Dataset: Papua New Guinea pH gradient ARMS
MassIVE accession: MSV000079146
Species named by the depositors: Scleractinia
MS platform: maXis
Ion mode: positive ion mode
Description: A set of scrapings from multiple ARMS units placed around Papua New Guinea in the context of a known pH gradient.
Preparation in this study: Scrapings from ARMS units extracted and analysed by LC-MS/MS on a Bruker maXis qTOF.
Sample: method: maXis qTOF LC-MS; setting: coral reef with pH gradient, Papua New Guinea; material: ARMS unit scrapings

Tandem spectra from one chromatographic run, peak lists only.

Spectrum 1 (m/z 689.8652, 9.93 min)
116.0947 18.0,
158.9616 12.2,
226.9496 100.0,
242.9268 12.5,
272.9834 12.8,
319.9128 13.5,
336.9339 15.1,
352.9050 14.6,
362.9311 20.8,
404.9249 16.4,
418.9356 13.8,
420.8827 31.2,
421.9040 15.6,
430.9181 28.4,
472.8996 20.3,
489.8936 14.6,
609.8992 13.0,
686.4162 12.5

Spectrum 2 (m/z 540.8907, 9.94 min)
107.9688 11.0,
129.9889 11.4,
132.9919 10.8,
158.9631 19.8,
167.0396 8.3,
200.9524 100.0,
201.9564 13.4,
226.9524 26.9,
227.9588 9.2,
239.9673 9.6,
270.9747 15.1,
293.1650 9.6,
310.9315 8.3,
325.1742 14.7,
336.9285 8.6,
362.9478 11.8,
388.2818 9.8,
522.5504 8.8

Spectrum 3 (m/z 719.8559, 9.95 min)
200.9543 17.3,
226.9518 100.0,
232.9104 17.6,
242.9250 27.9,
243.9467 33.0,
268.9407 16.7,
298.1750 18.5,
310.9206 38.8,
323.1425 19.7,
336.9197 18.5,
362.9258 27.6,
378.9190 27.9,
404.9160 39.1,
430.9156 20.0,
455.3204 17.6,
466.5418 21.8,
603.0813 18.2,
660.8309 17.0

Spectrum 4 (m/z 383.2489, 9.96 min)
109.9483 13.4,
121.9675 13.8,
130.9657 18.9,
217.0994 13.6,
228.0784 12.7,
229.1052 15.8,
231.1166 26.3,
245.1333 19.1,
247.1787 13.4,
262.2230 14.3,
312.1741 14.3,
315.2148 100.0,
316.2156 32.2,
317.2090 28.1,
342.2240 31.2,
343.2219 15.6,
344.2180 25.7,
381.2265 14.9

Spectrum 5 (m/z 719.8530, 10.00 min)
158.9657 25.4,
226.9519 100.0,
227.9520 24.8,
268.9300 16.9,
294.9408 36.5,
310.9023 19.2,
311.9314 20.7,
378.9138 21.6,
378.9525 16.0,
379.9218 31.8,
401.2939 16.3,
430.9139 44.3,
446.8943 37.0,
447.9019 32.9,
512.9977 16.6,
514.8769 25.1,
582.8682 16.0,
717.6025 16.3

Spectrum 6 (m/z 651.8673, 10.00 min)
200.9536 53.4,
216.9166 17.2,
226.9510 100.0,
238.9070 19.3,
243.9400 56.7,
290.1627 17.2,
310.9234 42.2,
311.9249 20.9,
332.9312 16.6,
336.9252 35.1,
354.8888 19.6,
362.9321 18.6,
378.9102 18.6,
401.9440 17.6,
430.9091 37.2,
528.8091 16.6,
633.4116 16.6,
649.3843 18.2

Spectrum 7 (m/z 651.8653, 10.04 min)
107.9684 12.4,
158.9645 21.0,
166.9695 12.6,
193.0375 12.6,
200.9506 21.0,
226.9534 100.0,
242.9144 11.5,
242.9422 27.1,
243.9416 27.5,
263.1263 12.2,
269.9721 16.0,
270.1160 12.4,
270.9736 26.6,
344.2283 11.5,
361.0112 17.2,
379.9117 16.9,
446.9026 12.4,
498.8921 13.1

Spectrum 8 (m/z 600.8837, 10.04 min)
200.9516 30.4,
226.9514 100.0,
228.9597 12.6,
236.1617 13.4,
239.0793 16.6,
293.2218 12.6,
294.9399 15.1,
321.2336 12.9,
335.2629 11.4,
337.9248 11.6,
362.9298 32.7,
395.1340 16.6,
430.9137 30.7,
430.9586 11.9,
498.8995 18.1,
524.6797 12.9,
552.0895 12.4,
553.8538 13.9

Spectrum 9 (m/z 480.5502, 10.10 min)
158.9604 8.1,
207.0894 7.5,
214.2503 9.2,
216.9212 8.3,
240.1961 11.1,
242.2796 5.9,
256.3089 10.0,
270.3010 6.4,
270.8841 6.6,
301.1457 8.8,
343.1385 6.7,
361.1760 7.4,
415.1650 5.8,
417.3293 7.4,
475.8172 5.9,
478.3037 6.6,
478.5205 6.9,
480.5512 100.0

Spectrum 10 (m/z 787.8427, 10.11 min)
158.9624 21.7,
226.9521 100.0,
242.9255 24.5,
243.9424 14.4,
265.9643 16.6,
310.9295 15.8,
362.9237 36.7,
378.9149 14.4,
391.9583 15.2,
474.4030 15.2,
486.1573 15.5,
519.1469 14.4,
540.8981 24.2,
556.8814 14.4,
566.9030 24.5,
590.4327 14.1,
596.9453 17.1,
641.8637 14.9

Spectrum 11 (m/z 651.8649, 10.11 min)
158.9621 28.2,
200.9543 17.8,
226.9515 100.0,
227.9565 17.5,
235.0909 16.4,
242.9288 29.7,
265.9641 13.8,
281.1400 16.9,
292.1648 18.6,
298.9152 13.6,
310.9243 30.2,
318.2109 13.8,
336.9208 13.6,
347.0093 14.1,
362.9266 15.0,
386.2424 15.3,
430.9182 13.8,
505.2054 14.1

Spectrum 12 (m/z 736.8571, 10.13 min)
226.9499 100.0,
267.0957 15.2,
294.9330 15.8,
299.0028 17.6,
326.8908 20.2,
336.9221 16.1,
353.0840 18.2,
362.9255 81.0,
377.2807 17.0,
379.9101 16.7,
395.8958 14.6,
430.9110 31.8,
462.8746 28.0,
497.9059 18.2,
498.8996 24.4,
529.2486 18.5,
540.8958 16.7,
566.8833 21.1

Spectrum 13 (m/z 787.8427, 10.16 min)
158.9601 17.8,
226.9506 100.0,
242.9374 21.3,
310.9362 19.4,
311.9243 23.5,
333.9547 17.8,
362.9301 32.4,
378.9067 25.7,
379.9061 29.8,
395.2789 20.9,
430.9062 28.2,
446.9065 26.7,
447.9047 26.0,
518.7863 18.1,
540.8831 28.2,
605.8756 18.7,
666.8477 18.4,
750.8386 17.8

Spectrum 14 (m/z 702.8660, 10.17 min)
90.9760 3.2,
158.9632 14.3,
159.9647 2.7,
226.9516 100.0,
294.9416 14.3,
295.9374 4.4,
362.9262 24.9,
362.9764 2.9,
363.9310 2.8,
364.9394 3.1,
390.9791 3.3,
395.3160 2.9,
430.9167 7.2,
431.9011 4.0,
467.5281 2.9,
498.9040 3.8,
540.1367 2.9,
571.4859 2.9

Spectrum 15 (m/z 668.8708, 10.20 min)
158.9648 37.7,
159.9643 13.3,
200.9644 13.5,
226.9507 100.0,
258.8972 13.5,
265.9597 15.9,
294.9426 27.3,
336.9189 12.7,
362.9194 27.3,
363.1803 16.2,
396.8757 14.3,
404.9131 14.3,
406.9179 14.1,
430.9125 40.8,
431.9133 12.7,
434.8791 14.3,
498.9012 14.1,
653.4920 13.5

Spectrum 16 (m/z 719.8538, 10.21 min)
158.9642 22.7,
200.9530 12.4,
226.9518 100.0,
243.9366 15.3,
244.0060 16.0,
294.9276 14.4,
311.9280 12.8,
336.9287 14.8,
351.2044 13.7,
362.9288 19.3,
363.9279 14.4,
376.9279 14.8,
381.2913 11.5,
447.9119 16.2,
502.8862 12.6,
567.8981 12.6,
608.8733 13.5,
717.5793 12.6

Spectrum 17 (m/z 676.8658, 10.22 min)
158.9670 26.9,
200.9500 47.2,
226.9518 25.2,
265.9638 31.0,
294.9496 18.6,
336.9293 74.5,
337.9377 17.9,
338.9347 18.6,
362.9194 32.4,
364.9311 17.6,
401.9344 33.1,
402.9413 19.7,
404.9104 100.0,
456.9384 21.0,
469.9142 34.1,
472.9048 65.5,
537.9178 20.0,
674.6838 18.3

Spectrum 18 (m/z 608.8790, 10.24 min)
130.9885 7.2,
158.9679 25.6,
197.9807 9.7,
200.9519 100.0,
201.9575 6.8,
203.0270 7.0,
216.0969 7.5,
226.9549 31.7,
237.8899 7.2,
243.9383 8.6,
265.9603 8.0,
268.9475 6.9,
270.9770 14.5,
336.9294 10.6,
341.1705 7.9,
576.3637 8.7,
606.5936 7.6,
607.3460 9.6

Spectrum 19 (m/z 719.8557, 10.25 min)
174.9528 13.9,
200.9555 24.1,
226.9517 100.0,
242.9212 23.8,
284.9116 17.1,
294.9352 19.0,
336.9377 16.0,
362.9324 33.2,
378.9424 13.9,
379.9118 13.4,
379.9385 17.9,
420.8836 15.2,
424.9601 18.2,
430.9258 13.4,
465.2203 13.6,
530.8661 24.3,
587.3959 13.6,
717.5679 17.1

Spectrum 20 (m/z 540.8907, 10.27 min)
118.9705 7.1,
129.9895 20.4,
130.0382 8.0,
130.9954 7.7,
135.0052 7.3,
158.9635 24.7,
198.9497 6.8,
200.9525 100.0,
201.9595 6.7,
216.9171 7.1,
226.9482 15.4,
265.9685 6.5,
295.1475 8.8,
339.1667 8.5,
366.9006 7.3,
380.9081 9.1,
539.3099 7.3,
539.3842 7.9

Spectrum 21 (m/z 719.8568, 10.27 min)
158.9772 19.1,
160.9683 16.2,
226.9522 100.0,
228.9600 16.8,
243.9364 28.0,
271.0068 15.6,
293.1439 15.9,
294.9417 17.6,
297.0653 19.1,
310.9393 17.3,
311.9352 20.2,
336.9284 20.2,
362.9276 20.2,
378.9059 29.5,
394.3042 16.2,
513.7830 21.7,
515.8873 17.1,
649.2634 16.2

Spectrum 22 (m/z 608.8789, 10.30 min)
150.1250 12.7,
200.9524 100.0,
226.9498 61.7,
242.9268 12.4,
249.1662 14.8,
265.9636 62.0,
266.9742 13.2,
270.9757 19.4,
311.9241 13.4,
336.9310 79.7,
362.9283 23.7,
401.9347 22.7,
404.9173 21.5,
405.9208 12.0,
446.9529 12.2,
472.9005 20.8,
474.9416 12.4,
540.8922 13.9

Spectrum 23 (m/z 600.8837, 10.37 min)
158.9661 47.9,
189.0552 7.9,
200.9534 19.2,
226.9533 100.0,
228.0492 10.3,
228.9487 9.2,
294.9331 7.2,
326.8922 7.9,
362.9284 7.4,
368.8945 9.7,
388.8746 7.7,
389.9035 8.5,
424.2118 9.8,
430.9137 12.0,
447.2835 7.5,
533.3567 9.2,
565.3298 7.7,
599.2903 7.9

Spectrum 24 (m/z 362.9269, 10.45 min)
90.8892 11.9,
90.9784 15.6,
104.9669 13.3,
148.1079 11.3,
149.1123 19.5,
158.9633 100.0,
159.9665 13.6,
183.9959 9.1,
216.0353 10.2,
226.9478 9.6,
227.9519 9.6,
230.0661 5.1,
240.0588 9.9,
242.0456 11.0,
277.1246 16.7,
333.2107 12.2,
361.1737 10.8

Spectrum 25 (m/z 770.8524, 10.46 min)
226.9505 100.0,
227.9554 11.4,
294.9388 12.2,
315.9016 6.2,
337.1093 6.2,
362.9270 70.4,
363.9344 6.6,
364.9312 5.7,
429.2043 7.1,
430.9112 62.9,
431.9151 6.3,
450.0847 6.3,
498.9064 8.9,
500.9076 7.4,
566.9030 12.3,
575.1217 5.7,
704.9008 5.8,
767.6780 5.8

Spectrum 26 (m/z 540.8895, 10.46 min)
129.9889 26.6,
135.0049 14.3,
139.0703 11.1,
142.9358 12.7,
184.8933 9.7,
200.9518 100.0,
226.9539 17.5,
229.0439 12.1,
242.9320 11.1,
250.1851 11.5,
265.9615 20.1,
268.9690 11.3,
270.9768 19.1,
283.1806 11.5,
316.9992 12.1,
475.2714 11.7,
476.2655 10.1,
538.5835 10.3

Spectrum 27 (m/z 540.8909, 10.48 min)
106.9510 7.8,
129.9889 9.5,
130.9870 8.4,
158.9660 14.4,
160.9702 6.8,
200.9509 100.0,
221.9695 8.3,
226.9483 25.1,
243.9469 7.7,
265.9568 10.9,
266.8380 6.1,
270.9730 6.6,
282.3200 7.8,
366.9068 6.8,
378.9206 7.2,
475.4310 8.7,
538.5938 8.1,
539.3448 8.1

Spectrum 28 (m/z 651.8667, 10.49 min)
158.9631 8.7,
200.9475 9.5,
216.9251 9.3,
226.9478 100.0,
242.9272 21.6,
243.9446 32.1,
265.9610 9.3,
294.9481 9.3,
362.2744 8.9,
362.9238 20.6,
385.2031 9.7,
437.1939 9.1,
462.8997 13.5,
464.8972 9.1,
465.4080 9.5,
472.8909 8.9,
603.3416 10.1,
648.4222 13.7

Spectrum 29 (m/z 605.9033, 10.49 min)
129.9868 36.6,
135.0000 24.4,
135.0486 16.7,
158.9618 17.6,
185.0716 14.0,
200.9527 100.0,
226.9475 45.2,
235.1329 17.9,
265.9607 39.0,
266.9583 19.3,
268.9326 16.1,
277.1804 19.6,
279.1022 19.9,
282.3200 14.3,
348.1490 22.0,
366.8954 15.2,
530.4979 17.3,
568.9136 16.1

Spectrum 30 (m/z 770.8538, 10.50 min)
90.9720 3.9,
158.9625 12.8,
226.9499 100.0,
227.9534 9.1,
241.9362 4.7,
294.9373 16.4,
362.9250 40.9,
391.9105 4.5,
430.9130 20.3,
431.9032 4.0,
433.9198 5.9,
443.9266 3.8,
485.9016 4.1,
494.5648 4.4,
498.9032 7.8,
565.2155 4.1,
566.8958 4.4,
634.8690 4.9

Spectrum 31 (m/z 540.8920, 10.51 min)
129.9836 16.6,
135.0044 13.2,
142.9351 28.1,
158.9624 41.8,
174.9545 13.2,
197.9731 20.9,
200.9496 100.0,
204.0879 12.9,
226.9500 33.5,
252.8700 18.3,
272.1760 13.5,
294.8482 12.0,
330.8882 14.6,
336.9162 22.4,
368.8909 16.9,
375.9385 16.9,
497.3793 13.5,
502.5102 14.0

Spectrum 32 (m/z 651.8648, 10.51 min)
158.9629 22.2,
177.0509 13.3,
200.9467 23.9,
223.9689 12.5,
226.9521 100.0,
242.9232 22.2,
243.9434 31.8,
265.9581 14.9,
294.9337 13.3,
310.9323 18.6,
311.9262 13.5,
336.9251 13.3,
362.9332 15.7,
406.2949 13.3,
430.9001 20.5,
582.8674 16.1,
620.9084 15.9,
649.9085 12.5

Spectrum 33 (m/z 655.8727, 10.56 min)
158.9709 32.6,
200.9526 22.1,
226.9527 100.0,
227.9587 20.6,
228.9634 22.1,
263.1268 19.5,
265.9592 20.2,
294.9407 29.6,
317.9223 21.7,
336.9166 19.8,
345.2345 18.7,
366.9088 24.7,
401.9412 19.1,
430.9180 39.7,
472.8911 30.3,
540.9297 23.2,
604.1224 23.2,
608.8939 28.8

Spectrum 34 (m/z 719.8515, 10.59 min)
158.9633 25.3,
200.9539 13.3,
226.9519 100.0,
242.9225 24.3,
243.9426 20.2,
310.9236 15.9,
362.9197 24.1,
378.9117 15.7,
379.9196 22.9,
381.9030 14.7,
382.2997 14.7,
404.9239 13.7,
423.9024 13.0,
430.9193 22.2,
446.9003 15.7,
447.9049 24.3,
449.0893 14.7,
687.1026 14.2

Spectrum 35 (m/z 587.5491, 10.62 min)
135.0017 11.6,
158.9623 9.4,
200.9539 14.3,
226.9499 29.9,
244.9209 8.8,
244.9458 10.2,
264.9300 11.8,
265.9871 9.0,
298.9178 19.1,
314.8766 9.8,
336.9317 25.7,
338.9242 10.4,
445.3478 10.2,
455.2258 11.0,
554.3809 10.8,
585.3826 9.4,
585.5174 12.5,
587.5547 100.0

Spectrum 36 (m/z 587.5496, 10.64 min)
200.9567 12.7,
226.9541 27.8,
244.9428 8.3,
265.9673 7.1,
294.9305 8.4,
327.1421 7.9,
328.1688 7.3,
362.9287 8.1,
381.3113 7.1,
381.9256 7.1,
402.8300 7.5,
404.9129 14.1,
469.9412 7.9,
472.8993 8.7,
482.2391 8.3,
539.8041 7.1,
584.8811 16.7,
587.5516 100.0

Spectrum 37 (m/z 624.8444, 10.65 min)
135.0016 16.8,
158.9654 29.1,
171.1997 17.7,
200.9526 36.7,
216.9257 33.3,
218.9211 34.5,
226.9527 100.0,
285.2906 17.7,
325.1150 21.1,
336.9372 15.3,
337.9352 15.0,
339.0630 14.1,
422.8127 17.1,
434.8759 24.2,
478.9319 18.7,
556.4710 13.8,
568.8870 16.5,
592.8547 15.9

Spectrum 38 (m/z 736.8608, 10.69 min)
158.9666 21.3,
226.9535 100.0,
265.9576 19.2,
353.2011 14.7,
362.9231 40.2,
430.9095 40.6,
430.9664 19.8,
494.5618 43.6,
495.5600 20.1,
498.9038 26.1,
508.5331 19.2,
566.8829 32.7,
567.8928 15.0,
634.8850 21.6,
635.9076 14.7,
640.8639 14.7,
702.8705 32.7,
734.5243 15.6

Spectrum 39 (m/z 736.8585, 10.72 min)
90.9730 16.3,
158.9618 24.2,
226.9533 100.0,
228.9604 14.0,
294.9394 35.4,
351.1392 14.2,
362.9261 35.9,
394.8940 13.2,
401.9412 17.1,
430.9157 89.1,
437.1838 16.0,
494.5614 31.5,
495.5716 25.7,
532.8708 13.0,
556.8572 13.5,
566.8947 20.1,
634.8712 22.1,
702.8590 25.2

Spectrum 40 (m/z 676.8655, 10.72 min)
158.9615 19.6,
200.9545 43.4,
226.9501 58.7,
227.9527 20.8,
230.2632 18.3,
265.9651 28.7,
268.9406 16.2,
334.9507 21.1,
336.9304 100.0,
337.9331 15.9,
402.9353 17.4,
404.9216 65.8,
405.9152 18.7,
406.0775 16.5,
472.9013 33.0,
472.9125 16.8,
673.4973 18.7,
674.4286 20.2

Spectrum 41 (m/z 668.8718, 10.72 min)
158.9663 36.2,
174.9401 11.6,
226.9495 100.0,
227.9576 13.0,
228.9815 12.0,
242.9328 23.6,
294.9375 20.3,
294.9664 10.6,
326.8979 11.4,
336.9311 12.8,
351.1802 12.8,
362.9284 36.2,
430.9218 47.4,
465.2430 10.8,
497.9516 12.0,
498.9012 54.9,
566.8939 21.3,
634.8746 18.0

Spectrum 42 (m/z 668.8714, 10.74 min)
123.9428 17.4,
158.9635 23.5,
203.0699 11.9,
226.9512 100.0,
227.9495 13.0,
259.9145 15.1,
277.1718 17.2,
294.9356 37.0,
316.2422 11.9,
362.9250 27.4,
393.3054 12.3,
394.8745 16.1,
397.0045 15.8,
430.9134 43.7,
465.2342 14.0,
496.5799 13.3,
498.9005 18.8,
634.8776 14.9

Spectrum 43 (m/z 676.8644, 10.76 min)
200.9542 43.3,
226.9495 50.6,
242.9325 16.1,
266.9710 16.7,
268.9327 17.2,
315.9412 18.1,
336.9257 100.0,
337.9327 18.7,
362.9227 31.6,
404.9182 79.0,
430.9272 25.7,
446.8908 18.7,
472.9019 31.9,
473.9109 28.1,
557.3967 38.9,
566.8954 22.8,
634.8974 17.2,
653.0827 22.2

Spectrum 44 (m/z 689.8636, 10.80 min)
158.9646 32.7,
200.9524 14.4,
226.9496 100.0,
265.9625 13.0,
284.1158 12.5,
294.9385 26.7,
333.9413 14.9,
335.2373 13.2,
362.9282 15.6,
420.8846 25.5,
430.9201 30.1,
431.9116 11.3,
447.8791 11.8,
453.2061 11.8,
472.9015 14.2,
498.9052 11.3,
539.9515 12.0,
686.4445 14.7

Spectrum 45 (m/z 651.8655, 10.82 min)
158.9625 21.8,
173.0729 14.0,
200.9462 20.4,
226.9508 100.0,
226.9853 12.9,
234.9947 15.1,
242.9249 12.9,
243.9418 31.8,
248.8867 15.6,
265.9655 22.1,
268.3134 14.8,
309.9869 14.2,
321.1229 14.0,
404.9099 15.4,
421.8965 15.4,
539.2257 16.8,
588.5392 12.9,
600.7888 15.6

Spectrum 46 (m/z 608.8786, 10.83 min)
158.9642 18.5,
200.9534 58.5,
226.9524 47.5,
228.9573 16.7,
243.9233 13.5,
262.1816 10.8,
265.9636 21.0,
266.9766 10.4,
268.9394 12.7,
270.9753 25.2,
336.9278 100.0,
362.9262 16.0,
379.9111 10.4,
402.9672 19.8,
404.9210 26.5,
566.9197 13.3,
583.9127 10.6,
605.5319 11.0

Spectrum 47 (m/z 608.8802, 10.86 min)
90.9770 10.0,
135.0010 10.9,
158.9615 10.2,
174.9353 11.3,
198.9958 11.7,
200.9535 100.0,
203.2464 10.0,
226.9526 60.1,
268.9553 10.6,
270.9804 15.1,
277.1362 10.4,
279.1942 9.3,
336.9294 11.7,
349.1551 9.5,
362.9267 10.4,
381.0223 9.7,
423.3066 12.4,
495.3227 9.3

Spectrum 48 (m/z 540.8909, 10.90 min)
129.9879 37.3,
135.0052 18.4,
158.9693 19.5,
159.0371 20.4,
197.9745 18.9,
200.9529 100.0,
222.9798 14.9,
226.9509 29.2,
242.9163 14.6,
243.9351 15.7,
265.9719 16.9,
310.9239 15.2,
352.1951 12.8,
356.2480 13.7,
381.2930 16.0,
476.1754 11.7,
479.2726 18.4,
494.5550 15.7

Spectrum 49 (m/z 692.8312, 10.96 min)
149.0126 18.8,
158.9648 31.2,
216.9248 30.6,
226.9504 100.0,
251.0924 16.2,
276.9258 13.6,
284.9046 13.9,
352.8914 28.6,
354.8997 13.3,
362.9240 15.9,
404.9189 48.3,
412.9746 14.2,
424.1845 15.3,
430.9096 19.9,
472.8951 19.1,
502.8875 15.3,
629.5650 13.9,
690.6294 14.2

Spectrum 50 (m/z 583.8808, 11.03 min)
129.9945 19.0,
200.9504 13.5,
226.9488 100.0,
242.9250 24.3,
243.9415 39.3,
264.9200 13.5,
265.9715 26.2,
294.9332 17.5,
333.9587 13.5,
362.9159 30.5,
364.9384 14.0,
378.8972 17.0,
379.9012 13.0,
401.9404 14.7,
420.8864 14.0,
513.2758 13.7,
530.8507 16.2,
549.3418 14.5

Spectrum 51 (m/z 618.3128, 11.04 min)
135.0878 6.7,
158.9642 10.1,
226.9525 7.0,
315.0541 29.2,
316.0548 16.7,
317.0490 7.7,
333.0663 38.5,
334.0624 10.0,
335.0633 11.9,
336.9237 13.0,
521.2228 100.0,
522.2256 27.9,
523.2183 60.4,
524.2155 12.4,
577.2802 10.3,
578.2947 7.1,
579.2914 16.7,
615.5689 8.4

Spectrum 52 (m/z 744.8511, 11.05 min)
158.9656 23.4,
200.9537 27.5,
226.9503 57.8,
336.9275 26.2,
357.1779 22.2,
362.9262 28.4,
363.9159 27.8,
401.9332 44.1,
404.9152 38.1,
430.9061 58.7,
469.9173 22.2,
472.8928 100.0,
474.9095 20.0,
494.5608 21.6,
537.8935 23.4,
540.8857 38.4,
608.8755 25.9,
702.8658 20.9

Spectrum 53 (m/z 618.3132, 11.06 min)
158.9620 11.6,
226.9539 17.1,
315.0550 21.5,
317.0572 21.9,
333.0634 47.2,
334.0681 17.5,
335.0677 32.5,
420.8574 11.0,
521.2229 100.0,
522.2256 89.4,
523.2197 81.7,
524.2115 20.9,
536.7681 12.6,
577.2847 33.9,
578.2913 12.8,
579.2896 24.6,
615.5757 14.6,
616.5934 13.8

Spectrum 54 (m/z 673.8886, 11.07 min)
129.9853 27.0,
158.9584 13.7,
161.0205 12.2,
197.9700 12.5,
200.9509 45.0,
222.1857 13.5,
226.9510 100.0,
227.2785 12.0,
265.9634 62.0,
270.0790 13.7,
328.2186 12.0,
336.9274 29.8,
362.9265 13.7,
395.1801 12.2,
430.9089 19.5,
446.8784 13.0,
459.3689 15.7,
521.2145 21.5

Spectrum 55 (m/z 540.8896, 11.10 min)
132.9870 11.2,
135.0094 11.4,
158.9634 15.2,
200.9520 100.0,
202.9512 11.9,
226.9516 36.6,
243.9348 11.6,
265.9634 31.2,
268.9297 12.7,
294.9382 13.7,
311.0070 11.6,
336.9242 32.0,
337.9244 18.1,
404.9176 27.0,
430.8962 12.1,
447.9005 21.0,
503.5107 11.2,
538.5601 11.2

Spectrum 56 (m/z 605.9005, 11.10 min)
116.0534 15.5,
129.9856 54.6,
158.9656 34.0,
174.9368 25.3,
197.9832 25.0,
200.9526 100.0,
221.9727 17.0,
226.9539 68.3,
265.9617 62.9,
291.1531 13.7,
294.9407 13.4,
336.9280 17.8,
404.9216 14.7,
420.8340 14.4,
434.8797 14.7,
444.1842 13.4,
465.3184 14.4,
602.5751 12.6

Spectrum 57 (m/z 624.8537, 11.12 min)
158.9634 16.8,
159.9698 19.1,
213.0999 16.8,
216.9214 30.9,
218.9060 18.8,
226.9539 100.0,
233.1771 15.8,
265.9586 18.8,
270.9706 21.1,
336.9354 27.6,
341.4023 19.4,
366.8965 15.8,
418.0346 19.7,
422.8786 16.8,
502.8790 19.7,
519.2738 18.1,
520.3038 22.4,
622.3460 17.8

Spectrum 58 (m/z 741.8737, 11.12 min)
135.0004 15.2,
158.9629 33.6,
173.0810 15.2,
197.9603 14.1,
200.9512 42.7,
222.0888 15.2,
226.9519 73.9,
227.9572 15.2,
265.9613 34.4,
294.9435 14.9,
336.9285 100.0,
362.9320 33.3,
365.9327 16.8,
402.9452 16.3,
430.9125 15.2,
472.8947 21.3,
660.8512 16.0,
738.6110 17.9

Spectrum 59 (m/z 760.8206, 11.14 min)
150.1318 20.9,
158.9612 35.4,
216.9225 25.6,
217.9226 20.5,
226.9517 100.0,
270.9726 21.9,
273.1787 25.2,
294.9340 23.9,
336.9333 20.5,
344.2197 19.9,
352.8982 34.4,
401.2126 19.2,
420.8919 35.0,
430.9170 26.9,
494.5648 34.7,
540.8866 19.5,
570.8702 18.9,
618.8874 18.9

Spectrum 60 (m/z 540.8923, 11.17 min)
129.9874 28.2,
134.9972 20.9,
158.9598 29.8,
159.9658 15.9,
190.0528 20.0,
197.9712 20.0,
200.9499 100.0,
226.9491 16.8,
243.9391 16.5,
265.9601 28.6,
266.9696 17.8,
366.8892 19.0,
376.0683 16.2,
403.1543 18.7,
474.4087 17.1,
502.4974 23.2,
502.5662 15.9,
503.4813 16.5

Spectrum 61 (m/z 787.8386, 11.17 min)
107.9695 21.5,
158.9613 32.0,
200.9484 20.2,
218.9156 22.6,
226.9484 100.0,
227.9469 22.6,
242.9162 18.2,
243.9383 30.0,
258.9339 19.5,
310.9125 36.0,
362.9252 22.9,
379.9107 17.2,
430.9104 21.2,
443.9165 17.5,
447.9038 44.1,
566.8768 19.5,
583.8817 19.2,
605.8774 33.3

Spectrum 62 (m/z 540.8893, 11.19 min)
129.9852 20.1,
135.0028 8.6,
158.9592 20.8,
200.9490 100.0,
201.9564 8.4,
226.9485 34.2,
243.9306 9.8,
266.9762 10.1,
310.9276 10.5,
350.8107 8.8,
362.9088 8.4,
379.9416 9.2,
382.9385 8.8,
403.2783 10.5,
407.2808 14.7,
413.2550 9.4,
502.4983 11.3,
537.6160 9.2

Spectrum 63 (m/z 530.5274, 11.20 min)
90.9785 14.6,
129.9825 12.0,
140.1367 12.0,
150.1263 10.2,
158.9622 39.4,
200.9462 8.7,
216.9222 8.9,
226.9497 100.0,
227.9530 12.0,
228.9608 10.0,
249.1610 14.3,
259.0558 13.0,
294.9290 12.4,
329.2310 18.5,
342.2675 8.7,
362.9181 14.1,
414.2266 9.1,
528.2646 8.9

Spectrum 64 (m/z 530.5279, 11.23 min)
151.0715 9.8,
158.9583 47.9,
192.9364 13.1,
200.9463 12.0,
216.9147 11.1,
218.9158 7.4,
226.9491 100.0,
227.9593 13.2,
264.1352 7.4,
269.0518 10.9,
282.2080 8.5,
293.1615 8.9,
336.9203 9.3,
362.9181 7.3,
362.9451 11.4,
393.2815 8.0,
515.3129 8.9,
530.5256 53.9

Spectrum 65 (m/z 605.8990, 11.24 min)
107.9655 17.3,
129.9844 16.7,
158.9618 48.6,
197.9764 19.2,
200.9502 100.0,
226.9521 47.7,
243.9467 17.3,
249.1611 18.3,
265.9614 15.8,
268.3080 16.1,
284.9965 16.1,
291.1137 17.3,
336.9162 42.7,
342.1093 16.4,
402.2519 16.7,
446.3942 18.9,
540.9050 18.6,
572.8523 20.4

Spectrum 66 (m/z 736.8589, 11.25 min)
158.9634 10.6,
226.9489 100.0,
233.0596 10.0,
265.9595 10.2,
284.0667 9.4,
294.9395 20.4,
298.9728 11.1,
362.9179 14.3,
430.9126 38.5,
498.8931 33.7,
531.1597 9.3,
537.9283 11.7,
566.8857 21.3,
567.9044 13.1,
570.5017 10.0,
634.8824 36.5,
635.8796 13.0,
702.8553 20.7

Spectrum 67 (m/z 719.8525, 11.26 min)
107.9634 9.9,
226.9489 100.0,
242.9196 31.0,
243.9437 18.8,
265.9562 18.0,
294.9302 10.7,
310.9220 11.0,
362.9227 15.5,
368.9433 9.9,
389.2190 15.3,
401.9341 10.7,
420.8800 10.1,
430.9104 27.7,
460.9209 11.0,
495.5685 12.2,
528.9191 9.9,
611.3820 11.2,
717.4153 11.4

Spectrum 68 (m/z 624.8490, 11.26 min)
158.9663 16.6,
167.0273 17.8,
200.9531 15.4,
201.9548 13.9,
216.9229 60.5,
218.9144 31.0,
226.9491 100.0,
254.1114 16.6,
273.1545 14.2,
283.9828 15.7,
286.8306 16.6,
294.9396 27.1,
352.9015 17.5,
352.9539 15.4,
352.9800 16.9,
354.8858 17.5,
404.9028 17.2,
406.8916 15.4

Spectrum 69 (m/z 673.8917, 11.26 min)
176.9948 21.1,
197.9697 18.7,
200.9511 100.0,
215.0578 23.6,
226.9469 59.9,
236.1414 21.5,
243.9455 25.7,
265.9585 75.0,
266.9581 34.2,
311.2929 19.4,
314.1718 17.6,
333.9420 17.6,
336.9169 72.6,
355.0883 17.6,
404.9120 34.9,
411.2832 20.8,
430.9112 21.5,
437.8617 19.4

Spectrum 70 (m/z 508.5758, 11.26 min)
106.9443 9.2,
129.9893 9.2,
158.9656 11.4,
197.9809 9.4,
226.9451 35.8,
227.9531 10.5,
249.1800 9.0,
259.1039 11.1,
269.2934 9.9,
270.3174 14.8,
279.1472 7.9,
315.8992 7.7,
357.1916 8.4,
371.1485 10.9,
439.1995 8.4,
473.2220 10.1,
506.5543 8.1,
508.5691 100.0

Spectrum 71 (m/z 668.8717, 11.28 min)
158.9609 24.9,
159.9635 10.0,
200.9408 9.1,
226.9509 100.0,
239.0805 7.9,
271.0699 11.6,
294.9335 9.5,
311.2965 8.6,
362.9208 44.6,
392.1616 8.1,
430.9125 45.2,
437.1708 8.6,
498.9031 32.2,
500.8951 8.2,
555.4151 9.1,
634.8574 15.9,
634.8777 10.1,
666.6550 8.2

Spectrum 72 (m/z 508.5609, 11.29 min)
158.9651 70.3,
226.9507 100.0,
238.9482 52.4,
243.9425 67.9,
270.3102 53.6,
284.2815 51.2,
336.9278 47.6,
349.1542 47.6,
381.2038 46.5,
429.2795 67.9,
441.2918 60.8,
446.3693 61.9,
449.3259 50.0,
492.5341 59.5,
504.0938 52.4,
506.3887 52.4,
506.6127 53.6,
506.7740 65.5

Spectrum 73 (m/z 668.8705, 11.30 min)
135.0016 8.6,
158.9607 29.8,
175.0305 12.2,
226.9500 100.0,
294.9402 22.5,
362.9278 24.9,
363.9452 10.0,
405.2837 11.6,
430.9117 46.9,
431.9436 10.8,
498.9072 25.7,
509.1965 9.0,
530.5136 9.0,
559.5176 11.2,
566.8808 44.5,
568.9963 10.4,
577.8607 14.7,
667.2156 9.6

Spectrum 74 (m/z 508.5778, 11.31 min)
158.9640 7.7,
174.9541 7.2,
226.9488 12.8,
230.9378 8.0,
235.0908 10.7,
239.9523 7.4,
256.2608 6.9,
256.3118 9.9,
257.2621 9.1,
265.1392 8.2,
265.9565 8.3,
284.3018 8.0,
371.1411 8.3,
381.1959 7.9,
385.1505 7.5,
399.1807 7.5,
466.2562 7.4,
508.5731 100.0
